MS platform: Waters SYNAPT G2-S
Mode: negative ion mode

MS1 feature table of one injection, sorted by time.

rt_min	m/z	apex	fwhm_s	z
2.23	397.110	5.5e2	6	-
2.25	440.990	2.4e3	7	-
2.25	678.179	2.3e3	6	-
2.25	528.980	2.0e3	6	-
2.25	278.999	2.0e3	5	-
2.25	669.152	1.9e3	8	-
2.25	282.967	1.8e3	7	-
2.25	609.139	1.5e3	4	-
2.25	403.157	1.5e3	14	-
2.25	307.084	1.2e3	5	-
2.25	626.075	1.0e3	6	-
2.25	292.121	9.8e2	5	-
2.25	306.136	9.6e2	4	-
2.25	262.074	9.3e2	6	-
2.25	287.149	9.0e2	14	-
2.25	450.107	6.3e2	6	-
2.25	157.014	5.7e2	5	-
2.25	361.021	4.6e2	9	-
2.25	255.050	2.8e2	9	-
2.27	347.131	2.6e3	8	-
2.27	261.123	2.1e3	6	-
2.27	350.126	1.0e3	6	-
2.27	124.040	1.0e3	8	-
2.27	331.100	7.3e2	3	-
2.27	254.980	6.9e2	20	-
2.27	300.018	4.9e2	7	-
2.27	364.960	4.9e2	6	-
2.27	245.502	4.3e2	7	-
2.28	236.057	3.0e3	3	-
2.28	247.028	2.4e3	7	-
2.28	301.037	1.9e3	7	-
2.28	297.059	1.5e3	6	-
2.28	239.055	1.2e3	4	-
2.28	361.149	9.8e2	9	-
2.28	248.018	6.8e2	9	-
2.28	245.430	6.4e2	11	-
2.28	245.486	5.6e2	7	-
2.28	136.049	4.8e2	11	-
2.28	298.002	4.2e2	11	-
2.28	245.444	3.8e2	6	-
2.28	199.007	3.7e2	8	-
2.28	171.103	3.6e2	9	-
2.28	382.014	3.0e2	23	-
2.30	254.102	3.4e3	3	-
2.30	423.140	2.8e3	5	-
2.30	216.980	2.4e3	11	-
2.30	294.100	1.6e3	5	-
2.30	321.154	1.1e3	8	-
2.30	257.048	9.9e2	9	-
2.30	103.003	8.7e2	4	-
2.30	245.532	5.9e2	8	-
2.30	245.478	3.8e2	11	-
2.32	167.035	2.1e3	6	-
2.32	248.096	2.0e3	5	-
2.32	318.100	1.9e3	4	-
2.32	413.040	1.6e3	4	-
2.32	378.157	1.6e3	10	-
2.32	197.045	7.1e2	11	-
2.32	245.461	6.1e2	8	-
2.33	329.085	8.9e2	4	-
2.33	212.434	7.1e2	10	-
2.33	190.018	6.6e2	30	-
2.33	230.012	4.3e2	8	-
2.33	375.084	3.5e2	5	-
2.33	150.056	2.7e2	10	-
2.33	325.003	2.7e2	10	-
2.35	449.105	2.0e3	12	-
2.35	376.141	1.9e3	6	-
2.35	462.964	1.2e3	12	-
2.35	405.211	1.2e3	5	-
2.35	337.147	8.8e2	5	-
2.35	614.185	8.0e2	5	-
2.35	369.115	7.2e2	7	-
2.35	465.985	4.9e2	6	-
2.35	375.162	4.4e2	10	-
2.35	212.472	4.4e2	15	-
2.35	300.020	4.4e2	11	-
2.35	212.404	4.3e2	13	-
2.35	212.424	3.7e2	9	-
2.35	197.986	3.1e2	11	-
2.35	199.997	3.0e2	19	-
2.37	227.128	1.2e3	7	-
2.37	153.020	1.2e3	6	-
2.37	330.063	1.0e3	7	-
2.37	201.113	9.8e2	5	-
2.37	263.022	8.3e2	8	-
2.37	507.994	6.2e2	15	-
2.37	315.102	5.5e2	4	-
2.37	369.080	4.7e2	9	-
2.37	212.486	4.1e2	8	-
2.39	216.124	2.9e3	4	-
2.39	352.142	1.5e3	4	-
2.39	495.965	1.5e3	8	1
2.39	458.017	1.3e3	5	-
2.39	419.189	1.3e3	6	-
2.39	461.069	1.1e3	5	-
2.39	331.137	9.3e2	8	-
2.39	365.178	8.3e2	6	-
2.39	180.038	5.9e2	18	-
2.39	137.061	5.5e2	17	-
